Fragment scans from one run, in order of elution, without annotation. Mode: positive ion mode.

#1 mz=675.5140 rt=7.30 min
675.5519; 1 | 675.4637; 100
674.5360; 1 | 674.5058; 1
674.4365; 1

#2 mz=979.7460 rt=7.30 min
979.7321; 12 | 699.3561; 28
684.3630; 28 | 683.3626; 100

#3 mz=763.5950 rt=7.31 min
733.4811; 73 | 731.4647; 84
677.4173; 75 | 604.5229; 39
577.4049; 44 | 574.3642; 35
510.3811; 39 | 505.9662; 39
449.2664; 52 | 333.2987; 100
273.1852; 39 | 146.0601; 39

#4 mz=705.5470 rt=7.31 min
705.5556; 40 | 703.4636; 14
690.3406; 11 | 687.4493; 27
686.4760; 10 | 669.4676; 8
656.4971; 11 | 619.4232; 20
618.4226; 8 | 618.3950; 11
617.4061; 100 | 617.3371; 14
615.3918; 12 | 607.4026; 8
606.4146; 13 | 574.3893; 11
551.5040; 9 | 538.3491; 8
532.3766; 12 | 531.3605; 13
530.3436; 14 | 519.3713; 37
423.2106; 8 | 367.2274; 12
367.2144; 35 | 351.2286; 21
339.2884; 8 | 329.2780; 8
327.2277; 22 | 317.2051; 19
293.2064; 23 | 236.0702; 10
208.1006; 9 | 145.0240; 10
129.0617; 11

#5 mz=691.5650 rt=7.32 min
691.5648; 19 | 689.4912; 100
410.2525; 29 | 409.2592; 19
395.2673; 8 | 354.2327; 7
353.2294; 16 | 184.0743; 9

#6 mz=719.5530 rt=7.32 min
719.5615; 83 | 447.2305; 100

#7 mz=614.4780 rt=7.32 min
598.4870; 35 | 598.4474; 16
597.4879; 100 | 597.4489; 52
595.4359; 34 | 541.4623; 20
531.3994; 24 | 524.4557; 28
523.4486; 45 | 517.3852; 16
503.3714; 22 | 475.3898; 13
384.3292; 17 | 357.3061; 15
339.2888; 31 | 338.2767; 27
337.2740; 67 | 335.2608; 57
335.2161; 27 | 319.2227; 14
317.2467; 15 | 276.2322; 14
261.2199; 39 | 259.2078; 18
245.2330; 14 | 243.2077; 20
185.1339; 14 | 163.1505; 20
161.1286; 21 | 149.1316; 16
147.1186; 18 | 145.1016; 13
135.1143; 28 | 121.0989; 22
95.0875; 22 | 81.0686; 19

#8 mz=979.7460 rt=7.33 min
700.3536; 27 | 699.3598; 67
684.3618; 30 | 683.3582; 100

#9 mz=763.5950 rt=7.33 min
761.4874; 36 | 731.6169; 26
731.4880; 83 | 702.4762; 49
694.4656; 28 | 637.4768; 25
631.4728; 25 | 606.3705; 47
601.3617; 26 | 589.4954; 100
577.4803; 30 | 408.2723; 28
310.1508; 30 | 298.2176; 59
294.1680; 30 | 293.2101; 32
224.1322; 36 | 182.1007; 42
107.0917; 30

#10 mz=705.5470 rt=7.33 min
687.4405; 36 | 676.3242; 38
675.4283; 33 | 673.6030; 33
671.4669; 67 | 670.5062; 88
617.3767; 81 | 615.3988; 31
590.4013; 43 | 561.3978; 79
525.3501; 33 | 518.4749; 31
493.3470; 36 | 489.2995; 43
449.2556; 38 | 433.2457; 60
425.2358; 86 | 407.1913; 55
373.2240; 60 | 367.2003; 36
351.2219; 43 | 339.2025; 33
336.2479; 57 | 335.2063; 33
282.0518; 48 | 265.1121; 43
184.0725; 79 | 175.1499; 50
173.1391; 57 | 162.9793; 31
117.0321; 36 | 95.0856; 95
95.0533; 100

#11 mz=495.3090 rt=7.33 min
495.3029; 100 | 480.3495; 4
478.3613; 15 | 477.4036; 4
477.3594; 4 | 463.3293; 6
455.3493; 6 | 453.3291; 9
450.3743; 5 | 438.3378; 6
436.9937; 4 | 435.3371; 15
378.2704; 7 | 341.2519; 4
284.2670; 6 | 283.2646; 4
282.2762; 17 | 268.2563; 14
239.1756; 10 | 207.0979; 4
199.0776; 4 | 186.1575; 4
177.1220; 4 | 166.0659; 6
160.0720; 4 | 159.1203; 5
123.0433; 6 | 120.0775; 8
104.1095; 6 | 73.0292; 7

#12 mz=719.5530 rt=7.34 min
717.4478; 51 | 701.6767; 26
700.4583; 35 | 700.4280; 28
671.5005; 25 | 668.4244; 26
624.4626; 61 | 616.4223; 49
564.0486; 26 | 547.3147; 28
522.2892; 23 | 497.3001; 46
478.4055; 37 | 470.3625; 30
464.2930; 26 | 447.2345; 39
443.2159; 39 | 439.4060; 51
439.3860; 45 | 398.3168; 26
389.2214; 30 | 381.3097; 100
380.3283; 20 | 380.3102; 59
373.2306; 32 | 284.2716; 44
280.2644; 33 | 265.2473; 23
184.0686; 37 | 150.1410; 25
119.0419; 37 | 109.1049; 25

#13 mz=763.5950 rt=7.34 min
746.4548; 48 | 745.4670; 45
733.4293; 100 | 731.4786; 48
666.2822; 59 | 637.4040; 48
608.4589; 72 | 478.3264; 45
418.1459; 72 | 295.0963; 93
281.0465; 45 | 259.2116; 62
95.0903; 62

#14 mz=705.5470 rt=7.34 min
690.4489; 13 | 689.2161; 28
688.5082; 44 | 687.4989; 22
686.4875; 14 | 562.4517; 16
551.3292; 14 | 532.4202; 24
507.0999; 16 | 499.3145; 16
473.3179; 15 | 426.2276; 33
411.3585; 18 | 355.1393; 33
351.2317; 21 | 351.2072; 26
321.1730; 15 | 315.1839; 20
285.2629; 14 | 239.1490; 36
225.0736; 15 | 216.1772; 100
205.1496; 23 | 189.0475; 24
166.0852; 21 | 163.0553; 15

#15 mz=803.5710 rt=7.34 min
787.5244; 8 | 700.4666; 8
697.2696; 7 | 625.2416; 15
560.3881; 7 | 553.4017; 6
529.3879; 8 | 490.3654; 7
473.3698; 7 | 382.1891; 7
359.1733; 7 | 359.1170; 100
353.2402; 9 | 349.4331; 6
336.2685; 8 | 299.0830; 9
290.1874; 6 | 275.9117; 9
271.1639; 6 | 225.0843; 11
223.0483; 7 | 149.1303; 9
135.1166; 6 | 109.1026; 10

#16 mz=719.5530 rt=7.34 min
719.5428; 55 | 702.6598; 17
701.4586; 23 | 625.2621; 16
621.4479; 25 | 618.4078; 17
607.0438; 100 | 565.3580; 15
552.5134; 17 | 534.4951; 15
532.3761; 17 | 531.3405; 16
529.3807; 28 | 510.3815; 64
507.3638; 23 | 441.2568; 25
441.1827; 22 | 440.1387; 15
434.3285; 22 | 402.1333; 16
391.2101; 37 | 381.2535; 26
380.3199; 77 | 380.1636; 33
336.3203; 20 | 335.2115; 39
297.2891; 19 | 296.1556; 52
281.2514; 18 | 281.1719; 17
263.1325; 16 | 245.1140; 21
241.0837; 20 | 227.1322; 29
215.1225; 38 | 133.1041; 24

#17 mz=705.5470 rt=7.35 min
686.4302; 21 | 600.4622; 60
594.2351; 19 | 589.3995; 51
574.3245; 25 | 526.4878; 19
465.2932; 100 | 423.3152; 25
398.3307; 22

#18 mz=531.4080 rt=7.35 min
515.4008; 23 | 514.4567; 30
513.3839; 66 | 493.3925; 37
493.3474; 59 | 491.3596; 23
491.3212; 91 | 473.4395; 18
451.7605; 19 | 449.3690; 20
449.1389; 23 | 439.3566; 50
434.2965; 20 | 421.3459; 35
421.2864; 19 | 413.3195; 23
404.3429; 62 | 398.2186; 37
381.2762; 21 | 350.3016; 30
309.2111; 30 | 307.0348; 20
283.2645; 22 | 283.2545; 44
281.7063; 24 | 249.1074; 100
226.1068; 23 | 223.1342; 33
207.1294; 30 | 175.1127; 75
163.1501; 22 | 159.1204; 29
147.1111; 24 | 145.0650; 26
137.1059; 79 | 107.0857; 35

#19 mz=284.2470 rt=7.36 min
284.2929; 26 | 284.2648; 18
283.2634; 100

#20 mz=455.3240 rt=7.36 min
455.3338; 100

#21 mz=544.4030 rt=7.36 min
544.3893; 47 | 543.5820; 1
543.4477; 1 | 543.3862; 100

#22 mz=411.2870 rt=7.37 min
404.1982; 100 | 355.2475; 92
157.0972; 94

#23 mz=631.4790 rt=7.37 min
615.4957; 27 | 614.4928; 15
613.4878; 46 | 613.4222; 18
612.4655; 56 | 576.4633; 18
559.4064; 26 | 539.4456; 13
538.4379; 14 | 533.4240; 13
493.3590; 18 | 460.3858; 20
442.3235; 11 | 389.3421; 30
372.1399; 14 | 355.2296; 15
354.2307; 22 | 353.2249; 100
351.1869; 14 | 341.0106; 22
338.2727; 19 | 337.2710; 32
337.2450; 13 | 335.2365; 11
335.2166; 15 | 333.1962; 17
320.2473; 25 | 311.2360; 12
304.2579; 13 | 277.2149; 50
276.2387; 11 | 261.2016; 14
248.2046; 11 | 238.2176; 13
151.1140; 22 | 109.1010; 29

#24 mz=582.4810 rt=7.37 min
565.4119; 4 | 548.4304; 2
522.3961; 2 | 504.3622; 1
494.3495; 1 | 492.3508; 2
487.3480; 2 | 445.3105; 1
400.2806; 2 | 341.2723; 1
304.2118; 2 | 286.0613; 1
285.2650; 6 | 284.2697; 20
283.2632; 100 | 271.2378; 1
263.1853; 1 | 245.1384; 1
235.1463; 1 | 221.1382; 1
213.1679; 1 | 213.1296; 3
211.1498; 2 | 209.1238; 2
199.1568; 4 | 195.1210; 1
183.1311; 1 | 177.1294; 3
175.1488; 2 | 174.9388; 1
173.1292; 2 | 172.1267; 1
160.1271; 1 | 133.0839; 3
132.0870; 2 | 119.0930; 1

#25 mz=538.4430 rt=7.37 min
521.4095; 1 | 497.2791; 1
465.2628; 1 | 285.2740; 1
284.2664; 25 | 283.2616; 100
214.1528; 1 | 133.0835; 2

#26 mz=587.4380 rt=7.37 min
277.2165; 100 | 121.1062; 87

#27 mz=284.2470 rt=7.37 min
200.2029; 60 | 95.0955; 100
95.0799; 64

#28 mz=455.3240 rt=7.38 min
414.6891; 63 | 401.2292; 100

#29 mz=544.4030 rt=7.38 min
147.1115; 100

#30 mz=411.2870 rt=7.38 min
406.4668; 38 | 394.2780; 43
373.2301; 67 | 336.2768; 62
333.2417; 43 | 315.2244; 47
309.2601; 37 | 271.1975; 67
222.1524; 38 | 163.1527; 56
154.0586; 39 | 153.0555; 70
109.1010; 100

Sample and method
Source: Lecanicillium psalliotae
MS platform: Xevo TQ MS
Run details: strain: H35; medium: oats
Study: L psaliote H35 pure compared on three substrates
